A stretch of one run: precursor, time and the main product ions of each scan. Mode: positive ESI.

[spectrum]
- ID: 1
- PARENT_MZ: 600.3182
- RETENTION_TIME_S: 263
(198.1273 2.1) (401.1818 2.8) (402.1890 4.5) (403.1954 18.3) (404.2003 4.6) (532.2557 45.4) (533.2579 17.5) (534.2614 3.5)
(600.3182 100.0)

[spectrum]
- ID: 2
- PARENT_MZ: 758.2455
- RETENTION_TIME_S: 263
(181.0841 4.4) (472.1006 5.2) (514.0984 8.3) (658.1577 100.0) (659.1609 41.9) (660.1662 12.9) (668.2119 5.1) (684.2066 23.1)
(685.2164 7.3) (695.1921 4.9) (696.2090 41.0) (697.2111 16.7) (698.2214 5.0) (712.2021 9.7) (713.2100 5.4) (727.2272 52.9)
(728.2314 19.3) (729.2354 6.8) (758.2467 9.6)

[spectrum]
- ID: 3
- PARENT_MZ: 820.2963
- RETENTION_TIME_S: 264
(97.0686 1.2) (123.0429 1.5) (137.0555 1.9) (195.1002 1.9) (197.0803 2.0) (198.1263 1.3) (209.0799 1.1) (253.1066 1.3)
(255.1213 1.7) (267.1205 1.0) (305.1320 1.4) (311.1479 1.0) (333.0938 3.0) (334.1015 1.0) (334.1313 1.2) (336.1084 1.0)
(347.1000 1.0) (349.1205 2.2) (350.1295 2.7) (390.1864 2.1) (398.2379 3.6) (399.2414 1.1) (404.1703 1.1) (416.1703 1.3)
(426.2269 1.0) (458.0881 8.4) (459.0925 2.9) (506.2254 1.0) (512.0984 5.4) (513.0989 3.4) (515.2653 3.0) (516.2706 1.1)
(528.2293 1.2) (568.2543 2.4) (569.2695 1.1) (820.2955 100.0)

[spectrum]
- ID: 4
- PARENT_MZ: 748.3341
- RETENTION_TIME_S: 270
(123.0431 9.0) (181.0825 8.5) (195.1021 7.1) (198.1268 5.4) (209.0769 5.3) (237.1067 6.4) (255.1247 6.7) (293.2157 5.5)
(333.1025 8.3) (346.1058 6.0) (348.1093 7.2) (350.1242 9.2) (390.1930 7.9) (405.1891 9.5) (419.1851 5.6) (462.1892 6.3)
(468.1287 6.3) (504.1900 6.4) (633.2302 5.5) (645.3079 7.7) (648.2471 100.0) (649.2507 43.0) (650.2582 13.5) (658.3085 6.8)
(674.2982 32.0) (675.3042 8.9) (676.3093 6.6) (686.2324 5.4) (686.2950 42.4) (687.3003 13.8) (688.3087 14.6) (702.2972 13.3)
(717.3193 42.5) (718.3230 14.3) (719.3202 9.9) (748.3394 9.4)

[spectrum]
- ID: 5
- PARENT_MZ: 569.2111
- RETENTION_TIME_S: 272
(130.0647 16.0) (137.0564 13.0) (159.0914 33.3) (163.0662 13.9) (191.0562 16.0) (192.0641 57.3) (193.0760 23.3) (195.0976 13.4)
(198.1251 27.3) (209.0753 13.6) (251.1227 12.7) (253.1050 14.6) (258.1593 25.5) (277.1091 15.8) (286.1556 24.2) (289.0733 17.4)
(294.2800 18.2) (320.1158 24.6) (332.0914 25.6) (333.0945 54.1) (348.1096 100.0) (349.1181 97.0) (350.1232 65.5) (351.1275 14.3)
(373.1700 20.7) (388.1748 25.3) (389.1809 13.0) (390.1935 16.2) (416.1704 44.1) (417.1768 43.3) (430.0955 26.2) (485.1373 44.6)
(486.1372 15.5) (510.2452 24.3) (519.1619 18.3) (519.6749 17.1)

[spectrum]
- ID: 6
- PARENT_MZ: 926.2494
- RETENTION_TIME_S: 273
(119.0855 16.1) (135.0804 4.6) (415.2126 6.8) (510.2494 100.0) (511.2527 33.2) (512.2562 6.5)

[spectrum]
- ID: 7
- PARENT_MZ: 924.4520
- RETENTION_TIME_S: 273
(119.0853 17.3) (135.0801 5.0) (415.2115 5.1) (510.2490 100.0) (511.2523 32.3) (512.2559 5.9)

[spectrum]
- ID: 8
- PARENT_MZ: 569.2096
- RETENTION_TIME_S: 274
(130.0646 19.3) (137.0564 12.6) (159.0913 64.2) (181.0820 13.2) (191.0570 23.0) (192.0639 54.5) (193.0723 18.6) (209.0801 17.2)
(258.1603 41.0) (286.1544 64.6) (287.1595 11.7) (316.0852 13.2) (320.1146 37.5) (322.1295 12.1) (332.0917 44.6) (333.0971 41.3)
(345.1725 21.6) (346.0935 14.5) (347.0980 15.6) (348.1106 100.0) (349.1171 98.6) (350.1240 73.1) (351.1242 12.3) (373.1664 18.2)
(385.2242 23.4) (388.1763 35.1) (416.1746 38.2) (417.1808 26.8) (430.0947 29.4) (432.1106 14.6) (472.2326 25.3) (485.1346 35.3)
(510.2454 27.0) (519.1691 21.8) (519.6694 23.5) (543.3067 11.7)

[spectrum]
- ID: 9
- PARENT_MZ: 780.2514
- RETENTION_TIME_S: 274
(123.0416 6.4) (192.0766 4.9) (202.0487 6.5) (209.0739 5.1) (255.1185 5.9) (273.0367 5.1) (301.0313 5.7) (332.0875 5.6)
(333.0980 8.9) (347.1007 4.4) (348.1099 55.5) (349.1149 21.7) (350.1254 7.5) (374.1599 5.1) (386.1622 21.9) (388.1776 28.6)
(389.1744 5.1) (416.1707 34.7) (417.1753 16.4) (437.1967 11.8) (510.2498 100.0) (511.2543 25.4) (592.1851 9.2) (680.1636 50.7)
(681.1644 26.2) (682.1758 5.7) (718.2155 12.5) (719.2141 12.6) (746.3862 5.6) (749.2344 28.0) (750.2311 19.7) (751.2414 5.5)
(780.2430 4.1)

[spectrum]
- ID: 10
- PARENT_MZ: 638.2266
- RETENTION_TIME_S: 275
(123.0417 6.0) (198.1235 5.3) (289.0718 7.0) (293.1340 5.1) (312.0821 8.0) (330.0951 9.0) (331.1012 4.5) (332.0890 22.7)
(333.0955 30.5) (334.1009 11.3) (335.1003 9.0) (343.1089 5.6) (347.1022 5.6) (348.1114 56.2) (349.1175 100.0) (350.1235 39.3)
(351.1317 7.1) (388.1789 18.4) (405.2122 8.0) (407.2328 7.1) (416.1724 31.8) (417.1773 19.8) (418.1790 7.5) (422.2447 6.4)
(458.1452 5.5) (527.2150 9.1) (528.2151 6.5) (545.1468 6.1) (545.6452 9.1) (554.1547 14.0) (554.6482 7.2) (579.1699 6.8)
(579.6794 6.7) (588.1805 14.0) (588.6860 16.1) (589.1837 6.8)

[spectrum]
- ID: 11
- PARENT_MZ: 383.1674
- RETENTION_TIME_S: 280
(69.0339 5.8) (122.0360 6.2) (165.0546 100.0) (233.9484 24.9) (248.9723 87.4) (251.9590 15.3) (319.0148 11.2) (345.0307 4.9)

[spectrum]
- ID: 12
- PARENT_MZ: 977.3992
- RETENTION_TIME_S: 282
(113.0597 7.6) (123.0405 7.8) (123.0789 9.7) (137.0580 9.2) (169.0866 9.9) (197.0808 7.9) (211.0937 7.2) (237.1099 7.8)
(239.0923 8.9) (265.0996 7.3) (267.1240 12.1) (282.1799 7.1) (319.1487 9.5) (327.1327 7.0) (338.1168 31.2) (341.1267 100.0)
(342.1307 19.8) (350.1257 23.2) (351.1236 7.1) (355.1986 12.3) (359.1365 38.4) (369.1940 11.4) (371.1944 10.7) (390.1938 15.9)
(417.1730 10.0) (440.2548 8.4) (448.1971 11.2) (481.2805 13.2) (482.2903 10.8) (485.2060 8.3) (487.2184 8.2) (515.2650 20.6)
(516.2632 19.1) (724.3992 9.0) (855.5079 10.5) (975.4431 7.2)

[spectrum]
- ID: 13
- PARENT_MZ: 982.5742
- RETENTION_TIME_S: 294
(270.1468 15.5) (296.1991 12.3) (319.1803 6.4) (355.1993 63.8) (356.2003 7.8) (430.2081 8.3) (440.2523 66.8) (441.2542 12.4)
(447.2397 7.5) (454.2649 15.8) (456.2471 6.7) (537.3440 13.3) (568.3090 13.8) (569.3101 8.9) (581.3730 7.6) (653.3649 44.5)
(654.3691 13.7) (665.4013 20.7) (666.4025 8.7) (667.3828 9.4) (738.4128 53.7) (739.4167 23.9) (823.4664 75.0) (824.4742 37.1)
(825.4772 13.5) (837.4918 8.1) (838.4758 9.1) (841.5004 21.7) (842.4921 16.7) (855.5103 100.0) (856.5135 49.8) (857.5135 19.8)
(863.4767 49.0) (864.4817 21.4) (865.4831 6.9) (910.4976 13.0)

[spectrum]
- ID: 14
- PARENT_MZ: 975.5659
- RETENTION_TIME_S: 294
(270.1460 15.0) (282.1811 19.0) (283.1851 6.1) (296.2018 4.4) (355.1985 35.9) (356.1997 6.8) (395.2632 6.1) (408.2294 4.0)
(440.2498 45.6) (441.2531 12.9) (447.2377 7.1) (454.2645 9.9) (455.2639 5.4) (456.2801 5.9) (470.2623 11.1) (523.3229 14.9)
(568.3101 8.6) (651.3812 9.0) (652.3929 4.5) (653.3639 28.6) (654.3662 9.9) (683.3732 5.5) (738.4149 40.2) (739.4182 10.9)
(816.4949 13.7) (817.5046 7.9) (823.4678 41.9) (824.4684 29.5) (825.4765 6.8) (841.4918 100.0) (842.4973 44.3) (843.5002 14.7)
(853.4789 8.7) (910.4965 4.8)

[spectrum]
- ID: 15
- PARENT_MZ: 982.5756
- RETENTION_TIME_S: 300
(270.1442 9.6) (282.1812 15.0) (327.2033 4.4) (355.1972 38.5) (356.2016 6.3) (371.2287 5.1) (395.2659 7.8) (430.2110 4.1)
(440.2510 4.7) (447.2331 7.7) (454.2677 65.8) (455.2703 17.6) (456.2793 8.3) (484.2808 4.9) (523.3231 10.1) (524.3223 4.4)
(582.3261 9.2) (651.3870 7.3) (667.3773 31.4) (668.3799 10.0) (669.3927 5.2) (752.4300 30.9) (753.4313 12.7) (816.5052 6.8)
(824.4763 4.9) (837.4825 35.7) (838.4827 18.7) (839.4886 5.1) (841.4929 100.0) (842.4963 50.0) (843.4985 12.7) (924.5168 7.0)

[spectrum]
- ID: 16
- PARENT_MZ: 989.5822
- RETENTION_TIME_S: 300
(123.0411 7.4) (270.1442 17.0) (296.1964 10.6) (297.2003 5.6) (319.1795 5.8) (327.2022 5.3) (355.1977 57.3) (356.2015 11.8)
(417.1786 5.1) (440.2495 5.2) (447.2355 9.6) (454.2657 100.0) (455.2736 15.0) (456.2701 7.6) (537.3370 7.8) (582.3339 11.1)
(665.3984 5.8) (667.3796 39.1) (668.3827 12.8) (669.3932 5.4) (752.4319 44.6) (753.4326 13.8) (817.4899 4.9) (837.4867 44.4)
(838.4885 22.2) (839.4805 7.4) (841.4873 16.8) (842.4976 8.0) (855.5065 55.5) (856.5128 39.8) (857.5138 12.8) (863.4738 42.3)
(864.4749 20.4) (865.4656 8.2) (924.5150 14.0) (925.5117 6.7)

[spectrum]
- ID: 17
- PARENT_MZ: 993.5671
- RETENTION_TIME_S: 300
(123.0815 6.0) (270.1471 27.5) (283.1155 7.2) (296.1975 9.4) (297.1325 6.1) (335.0972 5.8) (355.1932 47.7) (356.1980 11.7)
(440.2519 11.1) (448.1968 8.6) (454.2688 53.8) (455.2719 32.1) (456.2661 9.9) (531.2381 6.8) (537.3449 5.7) (582.3345 6.0)
(583.3176 8.2) (667.3792 36.0) (668.3776 9.1) (669.3838 10.0) (752.4268 31.2) (753.4299 21.4) (754.4481 7.5) (823.4590 6.1)
(837.4818 41.3) (838.4825 45.2) (839.4795 8.1) (841.4990 19.6) (842.4958 9.1) (855.5101 17.3) (856.5023 15.5) (863.4769 100.0)
(864.4788 37.5) (865.4908 8.7) (883.5065 12.2) (924.5189 11.1)

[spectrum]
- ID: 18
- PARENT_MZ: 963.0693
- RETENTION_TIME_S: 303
(199.1078 4.1) (211.1443 4.7) (270.1452 13.0) (296.1974 20.5) (355.1982 42.2) (356.2025 8.5) (371.2286 4.2) (408.2229 8.6)
(409.2823 8.2) (440.2506 50.3) (441.2533 12.2) (454.2664 12.3) (455.2673 4.3) (456.2841 4.7) (537.3374 11.1) (538.3428 4.2)
(568.3088 6.0) (653.3633 39.4) (654.3647 12.5) (665.3961 6.6) (738.4141 35.7) (739.4185 13.3) (816.4979 100.0) (817.5023 47.8)
(818.5047 14.1) (823.4684 38.2) (824.4703 17.6) (825.4755 5.0) (910.4964 7.6)

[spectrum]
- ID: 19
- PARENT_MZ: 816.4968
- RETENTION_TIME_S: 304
(123.0419 12.8) (137.0569 8.6) (165.0897 7.0) (181.0846 13.4) (183.1487 9.6) (193.0821 9.0) (195.0991 7.7) (199.1442 8.5)
(209.0811 8.6) (211.0987 6.2) (211.1434 36.1) (223.0953 7.1) (242.1496 10.5) (249.1101 7.0) (255.1241 12.3) (257.1231 11.6)
(263.1400 6.4) (267.1192 6.2) (280.1619 6.1) (296.1967 100.0) (297.1959 10.4) (327.1466 5.9) (339.1729 7.0) (373.1927 6.8)
(387.2053 7.7) (390.1879 8.3) (390.2148 8.8) (391.2125 7.8) (408.2246 14.3) (409.2820 25.0) (410.2879 5.9) (537.3399 18.2)
(538.3497 6.1) (665.4019 10.1) (799.4642 6.0) (816.4999 70.3)

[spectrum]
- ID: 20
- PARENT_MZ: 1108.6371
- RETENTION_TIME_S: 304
(195.0959 4.1) (197.0734 4.1) (267.1183 4.1) (270.1428 22.5) (333.1021 4.2) (350.1242 5.1) (355.1961 70.6) (356.2029 11.5)
(384.2238 4.8) (440.2499 100.0) (441.2501 23.5) (454.2633 27.6) (455.2704 4.7) (530.2397 4.8) (568.3059 14.2) (569.2919 4.3)
(653.3632 72.9) (654.3625 18.7) (655.3689 5.0) (667.3774 14.1) (668.3801 7.2) (738.4161 58.9) (739.4150 27.2) (740.4206 9.4)
(823.4671 77.0) (824.4690 30.1) (825.4691 6.8) (892.4855 4.6) (910.4507 5.7) (910.5046 14.0) (911.5004 4.4) (1005.5833 7.0)
(1006.5718 4.4) (1108.6276 14.6)

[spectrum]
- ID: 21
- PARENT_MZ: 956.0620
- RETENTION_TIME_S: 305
(197.1282 4.5) (270.1452 13.8) (282.1817 25.0) (283.1846 4.7) (327.2005 4.3) (355.1975 40.2) (356.2005 7.1) (371.2290 5.0)
(390.2132 4.8) (395.2656 12.3) (408.2244 8.7) (440.2507 48.4) (441.2542 10.0) (454.2653 8.7) (523.3247 11.9) (568.3068 7.1)
(651.3816 8.6) (652.3880 4.5) (653.3620 41.9) (654.3610 10.6) (738.4152 40.5) (739.4173 14.8) (785.4656 4.2) (802.4822 100.0)
(803.4859 46.1) (804.4869 13.3) (823.4684 43.2) (824.4684 19.3) (825.4756 5.7) (910.5029 7.3)

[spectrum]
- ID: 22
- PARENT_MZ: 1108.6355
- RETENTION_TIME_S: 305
(199.1062 4.4) (270.1454 9.4) (355.1951 57.7) (356.2003 10.9) (440.2507 100.0) (441.2541 20.4) (442.2460 5.9) (454.2667 30.5)
(469.2769 4.8) (568.3120 12.4) (569.3125 6.7) (653.3617 67.7) (654.3583 28.7) (655.3699 4.3) (667.3723 5.8) (738.4146 82.6)
(739.4185 30.1) (740.4240 6.7) (823.4663 74.9) (824.4709 37.7) (825.4700 9.6) (910.4982 10.8) (911.5038 8.1) (1005.5604 6.8)
(1006.5787 5.3) (1108.6368 15.7)

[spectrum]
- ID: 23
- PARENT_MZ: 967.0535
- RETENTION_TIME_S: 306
(131.0741 4.2) (152.1095 4.4) (199.1083 4.2) (211.0934 4.8) (270.1454 24.5) (271.1545 6.4) (282.1775 5.4) (296.1946 4.3)
(355.1965 47.9) (356.2011 9.3) (440.2521 47.8) (441.2493 12.9) (454.2683 26.4) (455.2658 5.0) (568.3114 4.2) (653.3619 27.4)
(654.3737 14.0) (655.3661 4.7) (667.3773 6.4) (669.3929 4.7) (738.4164 29.0) (739.4116 7.9) (752.4331 5.8) (802.4776 18.9)
(803.4792 7.3) (804.4605 4.1) (814.4697 4.7) (816.4920 5.3) (817.4927 6.2) (823.4644 39.9) (824.4651 100.0) (825.4663 48.2)
(826.4750 13.4) (837.4885 4.3) (838.4800 5.5) (910.5065 10.0)

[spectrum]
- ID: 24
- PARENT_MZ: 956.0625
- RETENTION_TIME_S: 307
(123.0445 12.4) (211.0926 14.7) (253.1071 13.4) (270.1465 23.4) (282.1848 26.1) (296.1964 32.5) (355.1989 59.4) (356.2064 10.2)
(391.1999 12.0) (395.2708 9.2) (408.2220 21.3) (409.2812 11.9) (440.2498 84.2) (441.2520 38.8) (454.2641 45.1) (455.2681 12.0)
(521.3229 9.1) (523.3234 12.3) (537.3442 10.6) (568.3098 9.6) (651.3901 10.9) (653.3605 56.9) (654.3599 24.3) (738.4138 43.4)
(739.4106 17.4) (800.4739 14.3) (802.4810 73.3) (803.4802 44.2) (804.4813 12.2) (816.4983 100.0) (817.5042 52.7) (818.5079 10.6)
(823.4667 70.3) (824.4698 49.0) (825.4667 19.8) (894.5068 12.6)

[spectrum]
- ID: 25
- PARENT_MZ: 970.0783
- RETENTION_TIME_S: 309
(270.1450 18.2) (296.1973 21.2) (355.1983 50.3) (356.2004 9.9) (371.2296 5.5) (408.2236 9.0) (409.2806 9.7) (454.2671 74.1)
(455.2688 15.7) (456.2773 7.6) (537.3408 9.0) (582.3225 7.6) (665.3990 8.5) (666.4083 4.5) (667.3783 34.0) (668.3817 11.8)
(669.3924 6.6) (752.4298 34.6) (753.4335 12.7) (816.4969 100.0) (817.5013 44.7) (818.5035 12.5) (837.4825 40.7) (838.4874 18.5)
(839.4869 5.1) (924.5169 7.5)

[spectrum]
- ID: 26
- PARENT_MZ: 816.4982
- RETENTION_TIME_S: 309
(121.0633 7.8) (123.0419 16.1) (137.0564 6.5) (139.0723 5.9) (152.1087 12.7) (165.0524 6.5) (181.0851 6.9) (183.1491 13.5)
(195.1019 5.3) (209.0800 12.1) (211.1449 44.1) (212.1483 6.8) (237.1095 9.5) (251.1273 8.2) (253.1069 5.5) (263.1386 7.8)
(268.1997 5.5) (269.1347 9.4) (296.1955 100.0) (297.1993 22.5) (373.1857 6.5) (390.2119 11.3) (391.1992 15.4) (407.2262 6.9)
(408.2259 7.8) (409.2244 7.7) (409.2817 25.1) (424.2514 6.3) (426.3062 7.0) (520.3172 5.4) (537.3405 23.4) (538.3406 7.0)
(665.3987 17.0) (666.3981 6.3) (799.4615 6.0) (816.4954 77.1)

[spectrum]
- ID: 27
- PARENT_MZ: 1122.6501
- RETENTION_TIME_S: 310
(270.1449 9.7) (355.1976 63.0) (356.2033 16.5) (384.2265 4.3) (454.2664 100.0) (455.2697 25.5) (582.3268 15.5) (583.3281 4.6)
(667.3782 57.5) (668.3771 21.9) (669.3952 6.0) (752.4302 59.7) (753.4353 23.7) (754.4422 6.6) (837.4838 57.7) (838.4780 23.5)
(839.4850 4.4) (924.5087 7.4) (925.5251 6.2) (1122.6530 11.1)

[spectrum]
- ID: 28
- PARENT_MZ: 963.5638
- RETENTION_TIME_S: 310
(270.1441 19.1) (282.1820 14.4) (355.1980 56.7) (356.2012 13.0) (371.2317 6.9) (384.2261 5.2) (395.2671 11.5) (408.2307 6.8)
(440.2463 12.8) (454.2655 63.7) (455.2687 19.8) (456.2773 8.2) (523.3215 11.3) (582.3290 6.7) (651.3851 5.6) (652.3957 7.2)
(653.3649 15.4) (667.3752 44.7) (668.3758 12.3) (669.3842 6.4) (738.4156 7.8) (752.4279 39.8) (753.4340 18.9) (800.4646 7.7)
(802.4821 100.0) (803.4876 48.9) (804.4899 10.8) (816.5007 10.8) (817.4860 7.0) (818.4839 5.3) (823.4640 8.0) (824.4740 5.5)
(825.4517 14.2) (837.4808 45.4) (838.4844 22.5) (924.5189 8.6)

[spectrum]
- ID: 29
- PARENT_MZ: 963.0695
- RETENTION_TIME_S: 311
(270.1448 15.4) (282.1809 20.0) (283.1861 4.1) (355.1982 55.2) (356.2002 10.1) (371.2316 4.8) (395.2657 9.2) (408.2260 7.2)
(454.2665 68.4) (455.2691 15.5) (456.2763 6.2) (523.3224 9.7) (582.3264 7.2) (651.3846 9.2) (652.3905 4.2) (667.3790 34.3)
(668.3829 12.1) (669.3922 6.6) (752.4304 27.8) (753.4351 13.6) (802.4825 100.0) (803.4870 38.9) (804.4863 13.2) (837.4833 34.0)
(838.4869 16.6) (839.4934 4.2) (924.5170 6.8)

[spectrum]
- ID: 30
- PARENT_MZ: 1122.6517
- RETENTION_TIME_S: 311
(199.1117 4.1) (270.1440 10.0) (355.1980 49.7) (356.1992 8.0) (454.2684 100.0) (455.2700 20.2) (582.3265 12.9) (583.3292 6.3)
(667.3824 43.5) (668.3812 19.9) (752.4318 52.3) (753.4339 20.2) (754.4356 5.6) (837.4813 55.0) (838.4915 23.5) (924.5185 4.6)
(1019.5937 4.4) (1122.6616 8.4)

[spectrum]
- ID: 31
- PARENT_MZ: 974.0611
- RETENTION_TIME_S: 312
(239.1311 5.0) (262.1563 5.9) (270.1461 20.1) (282.1817 5.6) (355.1982 60.8) (356.2035 10.4) (391.1967 4.9) (408.2212 4.3)
(440.2495 4.3) (445.2428 5.7) (454.2669 77.5) (455.2685 24.9) (517.2625 5.3) (582.3299 7.7) (653.3624 6.0) (667.3807 22.0)
(668.3828 13.0) (669.3914 4.4) (752.4336 31.1) (753.4366 14.2) (754.4393 4.1) (802.4790 18.4) (803.4900 13.3) (818.5056 4.8)
(823.4679 4.7) (824.4670 100.0) (825.4655 46.3) (826.4741 14.3) (837.4814 31.4) (838.4885 18.1) (839.4814 6.0) (844.5018 9.8)
(924.5082 6.6) (971.4813 5.0) (972.5399 5.6)

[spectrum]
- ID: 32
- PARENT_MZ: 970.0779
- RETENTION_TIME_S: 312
(193.0847 9.3) (199.1084 21.2) (237.1090 8.2) (270.1450 29.3) (271.1500 8.3) (282.1778 19.5) (355.1966 74.7) (356.2082 18.9)
(408.2172 9.6) (440.2485 14.5) (454.2663 100.0) (455.2603 15.7) (497.2709 9.6) (511.2547 11.9) (515.2488 10.7) (517.2337 9.0)
(582.3169 18.1) (653.3611 16.1) (667.3797 23.5) (668.3846 21.5) (752.4354 34.5) (753.4362 15.9) (802.4805 47.9) (814.4766 9.6)
(816.5006 32.1) (817.4962 11.7) (818.4884 8.3) (823.4685 13.8) (824.4584 77.8) (825.4568 38.7) (826.4653 8.8) (827.4800 17.9)
(837.4816 51.8) (838.4903 25.0) (967.4705 8.2) (968.5024 9.2)

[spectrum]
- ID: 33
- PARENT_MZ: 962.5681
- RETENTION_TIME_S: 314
(270.1449 24.4) (296.1979 18.6) (355.1971 66.4) (356.2040 15.7) (384.2271 5.1) (408.2249 10.9) (409.2841 11.3) (440.2887 6.1)
(445.2427 5.3) (454.2662 88.0) (455.2677 22.3) (537.3417 9.4) (538.3408 5.0) (582.3282 10.7) (583.3229 4.8) (653.3855 6.2)
(665.4031 14.5) (667.3776 42.7) (668.3853 13.9) (752.4294 42.2) (753.4356 13.2) (754.4362 5.2) (800.4702 8.8) (803.4684 9.6)
(804.4612 5.1) (816.4985 100.0) (817.5012 46.5) (818.5060 15.9) (819.5042 5.4) (824.4629 5.9) (837.4844 47.8) (838.4832 21.9)
(839.4906 6.5) (908.5319 13.7) (909.5281 9.2) (959.4888 6.2)

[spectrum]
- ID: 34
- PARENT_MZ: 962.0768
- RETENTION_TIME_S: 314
(123.0419 7.6) (197.0760 6.8) (199.1082 8.9) (211.1409 10.8) (270.1432 15.5) (296.1961 25.0) (327.2010 6.6) (355.1987 79.3)
(355.2369 8.2) (356.2025 13.1) (391.1892 6.7) (408.2243 14.5) (409.2853 13.2) (440.2837 9.0) (441.2722 6.7) (454.2651 91.6)
(455.2698 24.1) (537.3394 13.7) (582.3247 9.6) (653.3773 8.5) (667.3771 48.3) (668.3791 14.7) (678.4502 7.9) (752.4311 50.3)
(753.4377 16.2) (802.4868 6.9) (803.4634 11.0) (816.4930 100.0) (817.4945 36.3) (818.4992 12.9) (824.4630 24.7) (825.4490 9.4)
(837.4823 41.1) (838.4859 27.9) (908.5131 11.2) (909.5184 8.0)

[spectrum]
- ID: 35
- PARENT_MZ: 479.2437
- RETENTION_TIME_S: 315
(95.0856 4.6) (97.0663 6.0) (111.0810 7.8) (123.0419 11.2) (123.0794 7.6) (127.0756 3.9) (136.0810 4.5) (137.0560 3.8)
(163.0716 5.9) (177.0909 4.5) (181.0866 5.2) (183.1014 4.0) (193.0837 8.4) (197.0783 6.8) (209.0784 3.9) (219.1006 5.6)
(221.1176 6.1) (233.1157 5.8) (235.1319 3.8) (237.1111 5.0) (249.1840 4.0) (251.1275 6.9) (253.1466 6.0) (267.1215 9.5)
(269.1221 3.7) (279.1216 7.5) (283.1187 5.0) (291.1231 4.9) (295.1552 4.7) (307.1578 6.1) (359.2607 4.8) (381.1927 4.6)
(461.2211 5.1) (477.2505 6.4) (477.3612 3.9) (479.2418 100.0)

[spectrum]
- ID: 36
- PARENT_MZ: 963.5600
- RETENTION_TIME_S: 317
(135.0773 7.1) (137.0566 9.2) (181.0834 9.8) (195.1035 6.5) (197.0767 8.6) (197.1269 8.2) (199.1080 7.1) (270.1430 26.7)
(282.1831 36.8) (355.1986 69.4) (356.2051 15.3) (371.2348 7.6) (395.2626 15.0) (454.2662 100.0) (455.2724 26.5) (456.2795 14.6)
(459.2129 6.4) (524.3120 15.3) (541.3126 7.4) (582.3392 6.2) (652.3585 12.0) (653.3555 6.2) (667.3768 54.7) (668.3831 16.6)
(669.3881 13.6) (752.4267 42.2) (753.4305 12.9) (785.4606 6.5) (803.4641 98.5) (804.4656 51.6) (805.4656 20.1) (816.5054 8.2)
(837.4792 54.2) (838.4861 19.2) (839.4895 8.1) (924.5133 11.0)

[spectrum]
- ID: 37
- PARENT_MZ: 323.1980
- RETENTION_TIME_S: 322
(109.0668 8.1) (109.1010 8.9) (111.0447 6.7) (121.1004 7.4) (123.0811 16.5) (139.0759 8.4) (145.1017 5.6) (178.1325 5.2)
(179.1068 5.5) (191.1448 5.7) (195.0996 5.6) (209.0776 11.7) (229.1579 4.7) (251.1326 5.2) (263.1610 6.9) (321.1678 8.0)
(323.1997 100.0)

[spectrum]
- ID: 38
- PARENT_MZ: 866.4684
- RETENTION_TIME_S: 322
(97.0646 4.1) (123.0408 4.5) (195.0979 5.2) (197.0815 10.1) (209.0770 7.9) (223.0970 4.1) (237.1103 4.1) (277.1413 4.3)
(311.1448 4.2) (367.1711 4.8) (537.2994 6.2) (622.3278 5.7) (750.3633 5.3) (766.3823 100.0) (767.3857 78.7) (768.3932 50.1)
(769.4009 10.9) (770.3903 4.7) (776.4456 6.8) (777.4439 4.4) (792.4339 19.7) (793.4367 14.9) (794.4479 7.1) (797.3998 4.8)
(798.3997 4.1) (803.4243 11.9) (804.4331 40.3) (805.4428 18.0) (806.4409 11.2) (820.4268 8.5) (821.4293 5.3) (835.4532 86.3)
(836.4580 45.2) (837.4653 23.7) (838.4605 12.3) (866.4686 33.6)

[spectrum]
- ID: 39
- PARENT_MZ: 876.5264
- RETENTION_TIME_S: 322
(97.0639 11.6) (121.0666 8.8) (123.0414 11.5) (123.0795 8.7) (130.0658 36.4) (131.0688 8.3) (137.0588 14.4) (139.0744 11.0)
(183.0646 13.7) (197.0818 8.5) (209.0808 14.7) (211.0929 17.8) (235.1327 12.2) (237.1101 10.7) (253.1020 17.5) (255.1205 11.1)
(348.1120 33.1) (349.1141 18.9) (374.1649 11.5) (385.1500 8.8) (385.1867 9.8) (386.1609 9.8) (411.3205 9.0) (417.1796 100.0)
(418.1838 33.0) (418.2321 9.0) (448.2010 72.2) (449.2051 26.6) (459.2289 14.4) (467.2233 11.0) (477.2593 11.8) (845.5006 14.7)
(846.5103 9.1) (873.5341 13.9) (874.4855 8.3) (876.5239 19.7)

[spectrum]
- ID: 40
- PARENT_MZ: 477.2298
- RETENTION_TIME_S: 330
(101.0569 7.5) (115.0723 5.2) (123.0400 16.9) (123.0799 7.7) (137.0573 6.6) (153.0577 6.4) (155.0665 5.4) (159.0609 6.4)
(169.0494 6.8) (169.0864 7.4) (177.1303 8.0) (179.0687 5.3) (189.0901 5.5) (197.0785 5.0) (205.1227 5.5) (209.1165 5.3)
(211.1085 5.9) (221.1154 5.6) (233.1146 8.1) (251.1229 6.0) (265.0963 9.1) (266.0976 7.5) (267.1046 20.1) (293.1785 10.4)
(307.2311 5.5) (364.1779 18.9) (365.1659 6.9) (378.2258 34.8) (379.2318 8.0) (405.1823 5.0) (418.2601 6.6) (419.2639 5.7)
(474.3475 12.0) (475.2149 11.5) (475.3404 37.0) (477.2284 100.0)

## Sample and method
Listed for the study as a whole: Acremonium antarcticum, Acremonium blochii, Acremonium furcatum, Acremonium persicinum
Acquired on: impact HD
Preparation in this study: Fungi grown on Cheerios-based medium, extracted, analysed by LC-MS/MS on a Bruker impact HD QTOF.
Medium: Cheerios-based medium
Method: LC-MS/MS, Bruker impact HD
Data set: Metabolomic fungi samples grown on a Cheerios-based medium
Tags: Metabolomic, fungi, Microbes, Cheerios
